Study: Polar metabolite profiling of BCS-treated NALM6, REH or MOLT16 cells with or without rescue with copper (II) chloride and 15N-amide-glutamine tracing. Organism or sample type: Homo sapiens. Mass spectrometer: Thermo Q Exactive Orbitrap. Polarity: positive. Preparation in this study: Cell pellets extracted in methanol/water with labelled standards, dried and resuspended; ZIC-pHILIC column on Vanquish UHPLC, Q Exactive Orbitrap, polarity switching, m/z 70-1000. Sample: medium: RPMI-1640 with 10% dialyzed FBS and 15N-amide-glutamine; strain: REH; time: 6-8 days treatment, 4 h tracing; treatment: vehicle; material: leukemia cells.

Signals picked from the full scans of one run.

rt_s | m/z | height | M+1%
502 | 269.039 | 1.7e5 | -
502 | 96.056 | 1.6e5 | -
502 | 330.047 | 1.4e5 | -
502 | 229.957 | 1.0e5 | -
502 | 71.060 | 1.0e5 | -
502 | 98.097 | 8.6e4 | -
504 | 666.131 | 4.3e5 | -
504 | 305.000 | 3.6e5 | -
504 | 333.059 | 2.1e5 | -
504 | 761.582 | 1.3e5 | -
504 | 347.017 | 9.4e4 | -
504 | 287.087 | 9.3e4 | -
504 | 279.070 | 9.2e4 | -
505 | 262.999 | 1.5e5 | -
505 | 124.040 | 1.2e5 | -
507 | 247.092 | 8.0e5 | -
507 | 244.190 | 6.9e5 | 14
507 | 293.097 | 6.7e5 | -
507 | 359.038 | 6.4e5 | -
507 | 223.092 | 6.4e5 | -
507 | 173.092 | 5.4e5 | -
507 | 265.102 | 5.4e5 | -
507 | 249.108 | 5.2e5 | -
507 | 382.077 | 5.1e5 | -
507 | 275.087 | 4.8e5 | -
507 | 203.103 | 4.7e5 | -
507 | 126.066 | 4.4e5 | -
507 | 185.092 | 4.3e5 | -
507 | 353.086 | 4.3e5 | -
507 | 154.098 | 4.3e5 | -
507 | 143.082 | 4.2e5 | -
507 | 189.087 | 4.1e5 | -
507 | 280.115 | 3.9e5 | -
507 | 206.103 | 3.9e5 | -
507 | 127.087 | 3.8e5 | -
507 | 136.087 | 3.8e5 | -
507 | 129.066 | 3.6e5 | -
507 | 157.061 | 3.6e5 | -
507 | 168.077 | 3.5e5 | -
507 | 171.077 | 3.5e5 | -
507 | 191.103 | 3.3e5 | -
507 | 274.103 | 3.2e5 | -
507 | 128.082 | 3.1e5 | -
507 | 152.082 | 2.9e5 | -
507 | 400.087 | 2.9e5 | -
507 | 170.093 | 2.8e5 | -
507 | 277.102 | 2.7e5 | -
507 | 131.082 | 2.6e5 | -
507 | 169.109 | 2.6e5 | -
507 | 153.066 | 2.5e5 | -
507 | 200.056 | 2.4e5 | -
507 | 205.082 | 2.4e5 | -
507 | 199.072 | 2.4e5 | -
507 | 142.061 | 2.4e5 | -
507 | 399.249 | 2.4e5 | -
507 | 117.066 | 2.4e5 | -
507 | 280.102 | 2.2e5 | -
507 | 155.082 | 2.2e5 | -
507 | 147.077 | 2.1e5 | -
507 | 183.088 | 2.1e5 | -
507 | 178.035 | 2.1e5 | -
507 | 154.050 | 2.1e5 | -
507 | 245.113 | 2.0e5 | -
507 | 321.091 | 1.9e5 | -
507 | 746.603 | 1.9e5 | 54
507 | 137.071 | 1.8e5 | -
507 | 291.081 | 1.8e5 | -
507 | 144.077 | 1.8e5 | -
507 | 141.077 | 1.8e5 | -
507 | 163.072 | 1.8e5 | -
507 | 170.118 | 1.8e5 | -
507 | 231.061 | 1.7e5 | -
507 | 247.139 | 1.7e5 | -
507 | 150.103 | 1.7e5 | -
507 | 128.071 | 1.6e5 | -
507 | 139.087 | 1.6e5 | -
507 | 282.081 | 1.6e5 | -
507 | 145.097 | 1.5e5 | -
507 | 357.081 | 1.5e5 | -
507 | 184.061 | 1.4e5 | -
507 | 133.061 | 1.4e5 | -
507 | 380.166 | 1.4e5 | -
507 | 277.128 | 1.3e5 | -
507 | 301.102 | 1.2e5 | -
507 | 183.077 | 1.2e5 | -
507 | 72.044 | 1.2e5 | -
508 | 173.056 | 8.9e5 | -
508 | 256.045 | 8.2e5 | -
508 | 158.154 | 8.2e5 | -
508 | 288.070 | 8.1e5 | -
508 | 146.045 | 8.0e5 | -
508 | 220.082 | 7.8e5 | -
508 | 190.071 | 7.7e5 | -
508 | 234.061 | 6.9e5 | -
508 | 307.065 | 6.8e5 | -
508 | 313.033 | 6.7e5 | -
508 | 228.195 | 6.4e5 | -
508 | 160.061 | 6.4e5 | -
508 | 208.082 | 6.4e5 | -
508 | 103.087 | 6.3e5 | -
508 | 162.040 | 6.3e5 | -
508 | 130.050 | 6.1e5 | -
508 | 280.135 | 6.0e5 | -
508 | 231.097 | 5.9e5 | -
508 | 144.066 | 5.8e5 | -
508 | 319.063 | 5.6e5 | -
508 | 262.091 | 5.5e5 | -
508 | 176.056 | 5.5e5 | -
508 | 289.053 | 5.4e5 | -
508 | 140.035 | 5.4e5 | -
508 | 248.076 | 5.4e5 | -
508 | 296.130 | 5.3e5 | -
508 | 246.001 | 5.2e5 | -
508 | 420.331 | 5.2e5 | 24
508 | 101.071 | 5.2e5 | -
508 | 195.062 | 5.2e5 | -
508 | 201.087 | 5.2e5 | -
508 | 268.102 | 4.9e5 | -
508 | 397.072 | 4.9e5 | -
508 | 294.081 | 4.8e5 | -
508 | 261.071 | 4.8e5 | -
508 | 144.982 | 4.7e5 | -
508 | 142.050 | 4.5e5 | -
508 | 234.097 | 4.5e5 | -
508 | 128.034 | 4.4e5 | -
508 | 285.057 | 4.2e5 | -
508 | 341.027 | 4.2e5 | -
508 | 204.050 | 4.1e5 | -
508 | 260.076 | 4.1e5 | -
508 | 246.060 | 4.0e5 | -
508 | 218.066 | 4.0e5 | -
508 | 239.139 | 3.9e5 | -
508 | 296.096 | 3.9e5 | -
508 | 158.045 | 3.7e5 | -
508 | 276.070 | 3.7e5 | -
508 | 160.024 | 3.7e5 | -
508 | 136.062 | 3.5e5 | -
508 | 372.138 | 3.4e5 | -
508 | 173.202 | 3.4e5 | -
508 | 322.076 | 3.3e5 | -
508 | 144.029 | 3.3e5 | -
508 | 345.041 | 3.3e5 | -
508 | 172.061 | 3.2e5 | -
508 | 322.105 | 3.1e5 | -
508 | 205.068 | 3.0e5 | -
508 | 189.051 | 3.0e5 | -
508 | 147.040 | 3.0e5 | -
508 | 216.087 | 3.0e5 | -
508 | 320.096 | 2.8e5 | -
508 | 305.097 | 2.8e5 | -
508 | 301.052 | 2.7e5 | -
508 | 270.060 | 2.7e5 | -
508 | 227.103 | 2.7e5 | -
508 | 306.081 | 2.7e5 | -
508 | 290.086 | 2.7e5 | -
508 | 168.012 | 2.7e5 | -
508 | 264.071 | 2.7e5 | -
508 | 84.044 | 2.7e5 | -
508 | 258.059 | 2.6e5 | -
508 | 129.102 | 2.6e5 | -
508 | 245.076 | 2.6e5 | -
508 | 234.077 | 2.5e5 | -
508 | 271.042 | 2.5e5 | -
508 | 760.579 | 2.5e5 | -
508 | 200.017 | 2.4e5 | -
508 | 244.081 | 2.4e5 | -
508 | 284.097 | 2.3e5 | -
508 | 201.051 | 2.3e5 | -
508 | 290.055 | 2.3e5 | -
508 | 407.020 | 2.3e5 | -
508 | 244.042 | 2.2e5 | -
508 | 130.098 | 2.2e5 | -
508 | 138.056 | 2.2e5 | -
508 | 337.076 | 2.2e5 | -
508 | 229.043 | 2.1e5 | -
508 | 145.100 | 2.1e5 | -
508 | 256.263 | 2.1e5 | -
508 | 308.096 | 2.0e5 | -
508 | 261.060 | 2.0e5 | -
508 | 285.093 | 2.0e5 | -
508 | 126.055 | 2.0e5 | -
508 | 319.112 | 2.0e5 | -
508 | 119.082 | 2.0e5 | -
508 | 401.213 | 1.9e5 | -
508 | 563.109 | 1.9e5 | -
508 | 333.092 | 1.9e5 | -
508 | 324.091 | 1.9e5 | -
508 | 265.055 | 1.8e5 | -
508 | 274.092 | 1.8e5 | -
508 | 136.112 | 1.7e5 | -
508 | 216.050 | 1.7e5 | -
508 | 249.060 | 1.7e5 | -
508 | 329.046 | 1.7e5 | -
508 | 349.075 | 1.6e5 | -
508 | 788.610 | 1.6e5 | -
508 | 392.118 | 1.4e5 | -
508 | 219.057 | 1.4e5 | -
508 | 378.102 | 1.4e5 | -
508 | 303.081 | 1.4e5 | -
508 | 334.075 | 1.3e5 | -
